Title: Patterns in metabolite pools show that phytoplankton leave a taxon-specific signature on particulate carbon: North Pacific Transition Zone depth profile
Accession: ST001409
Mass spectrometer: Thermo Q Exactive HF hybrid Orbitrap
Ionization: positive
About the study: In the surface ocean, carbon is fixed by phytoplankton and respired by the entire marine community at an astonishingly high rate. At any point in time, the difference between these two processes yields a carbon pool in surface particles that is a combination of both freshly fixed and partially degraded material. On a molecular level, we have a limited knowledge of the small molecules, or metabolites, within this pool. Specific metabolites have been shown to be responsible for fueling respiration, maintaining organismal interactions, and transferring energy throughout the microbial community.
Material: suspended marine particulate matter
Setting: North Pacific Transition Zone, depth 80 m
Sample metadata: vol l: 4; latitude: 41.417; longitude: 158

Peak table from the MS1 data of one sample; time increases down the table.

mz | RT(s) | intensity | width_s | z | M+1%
177.055 | 39 | 3.5e4 | 46 | - | -
238.914 | 39 | 3.2e4 | 23 | - | -
536.165 | 40 | 4.3e4 | 59 | - | -
227.212 | 41 | 3.4e4 | 8 | - | -
398.374 | 44 | 3.2e4 | 6 | - | -
177.077 | 45 | 3.4e4 | 58 | - | -
187.098 | 45 | 3.4e4 | 22 | - | -
196.144 | 46 | 4.3e4 | 101 | - | -
168.088 | 46 | 3.2e4 | 12 | - | -
251.985 | 47 | 4.7e4 | 94 | - | -
122.547 | 48 | 3.6e4 | 27 | - | -
93.045 | 48 | 3.2e4 | 27 | - | -
354.051 | 49 | 5.7e4 | 95 | - | -
216.086 | 49 | 3.5e4 | 17 | - | -
225.123 | 52 | 3.4e4 | 10 | - | -
313.044 | 54 | 5.5e4 | 93 | - | -
136.112 | 54 | 3.3e4 | 26 | - | -
186.222 | 55 | 3.2e4 | 64 | - | -
165.139 | 55 | 3.1e4 | 39 | - | -
156.138 | 56 | 3.1e4 | 42 | - | -
180.044 | 57 | 3.2e4 | 64 | - | -
399.394 | 58 | 3.3e4 | 19 | - | -
183.113 | 58 | 3.2e4 | 83 | - | -
244.119 | 59 | 3.9e4 | 93 | - | -
154.086 | 59 | 3.6e4 | 54 | - | -
90.055 | 60 | 3.5e4 | 33 | - | -
279.019 | 62 | 3.2e4 | 61 | - | -
154.061 | 62 | 3.2e4 | 11 | - | -
255.207 | 62 | 3.1e4 | 8 | - | -
219.124 | 63 | 4.6e4 | 135 | - | -
213.094 | 63 | 1.4e5 | 26 | - | -
184.108 | 63 | 3.3e4 | 48 | - | -
283.165 | 63 | 3.3e4 | 53 | - | -
276.093 | 63 | 3.2e4 | 13 | - | -
203.129 | 63 | 3.1e4 | 36 | - | -
301.176 | 64 | 4.4e4 | 51 | - | -
214.127 | 64 | 4.0e4 | 68 | - | -
356.279 | 65 | 7.7e4 | 95 | - | -
277.199 | 65 | 5.6e4 | 96 | - | -
275.143 | 65 | 4.2e4 | 61 | - | -
226.107 | 65 | 3.3e4 | 5 | - | -
316.285 | 68 | 4.0e4 | 117 | - | -
150.091 | 68 | 3.7e4 | 89 | - | -
256.263 | 68 | 3.7e4 | 102 | - | -
241.003 | 68 | 3.6e4 | 22 | - | -
152.071 | 68 | 3.6e4 | 12 | - | -
262.144 | 68 | 3.3e4 | 19 | - | -
415.211 | 68 | 3.1e4 | 17 | - | -
126.055 | 70 | 3.6e4 | 48 | - | -
382.200 | 70 | 3.6e4 | 67 | - | -
539.712 | 71 | 4.2e4 | 43 | - | -
328.842 | 71 | 3.2e4 | 9 | - | -
331.202 | 72 | 4.3e4 | 109 | - | -
400.973 | 72 | 3.6e4 | 59 | - | -
178.986 | 72 | 3.3e4 | 16 | - | -
299.161 | 72 | 3.3e4 | 37 | - | -
339.621 | 73 | 6.0e4 | 56 | - | -
192.138 | 73 | 4.0e4 | 62 | - | -
259.255 | 74 | 3.5e4 | 36 | - | -
550.709 | 77 | 5.9e4 | 37 | - | -
311.020 | 77 | 5.6e4 | 93 | - | -
399.911 | 77 | 5.3e4 | 87 | - | -
244.133 | 77 | 4.3e4 | 85 | - | -
209.128 | 77 | 3.8e4 | 35 | - | -
240.171 | 77 | 3.3e4 | 62 | - | -
167.101 | 77 | 3.1e4 | 60 | - | -
100.051 | 77 | 3.1e4 | 43 | - | -
73.077 | 78 | 7.8e4 | 5 | - | -
288.144 | 78 | 3.7e4 | 120 | - | -
124.041 | 80 | 9.6e4 | 22 | - | -
657.255 | 82 | 4.7e4 | 104 | - | -
165.139 | 82 | 3.1e4 | 6 | - | -
180.044 | 84 | 3.9e4 | 14 | - | -
314.908 | 85 | 3.9e4 | 56 | - | -
71.061 | 85 | 3.8e4 | 22 | - | -
123.080 | 85 | 3.6e4 | 18 | - | -
187.097 | 85 | 3.4e4 | 24 | - | -
212.895 | 85 | 3.1e4 | 23 | - | -
356.938 | 87 | 5.9e4 | 37 | - | -
274.057 | 87 | 5.0e4 | 117 | - | -
434.669 | 87 | 3.8e4 | 37 | - | -
89.035 | 87 | 3.5e4 | 35 | - | -
399.394 | 87 | 3.1e4 | 34 | - | -
373.093 | 88 | 1.8e5 | 87 | - | -
177.055 | 88 | 3.5e4 | 6 | - | -
353.353 | 88 | 3.4e4 | 23 | - | -
213.094 | 90 | 1.4e5 | 5 | - | -
397.912 | 90 | 4.6e4 | 95 | - | -
93.045 | 90 | 3.1e4 | 43 | - | -
124.041 | 91 | 8.6e4 | 15 | - | -
238.915 | 91 | 3.8e4 | 55 | - | -
554.176 | 92 | 1.2e5 | 5 | - | -
628.195 | 92 | 8.0e4 | 5 | 1 | 53
480.158 | 92 | 7.7e4 | 5 | - | -
416.987 | 92 | 6.2e4 | 82 | - | -
702.213 | 92 | 5.9e4 | 4 | - | -
218.129 | 92 | 3.7e4 | 87 | - | -
108.056 | 92 | 3.5e4 | 78 | - | -
133.076 | 92 | 3.2e4 | 24 | - | -
389.112 | 93 | 6.0e4 | 6 | - | -
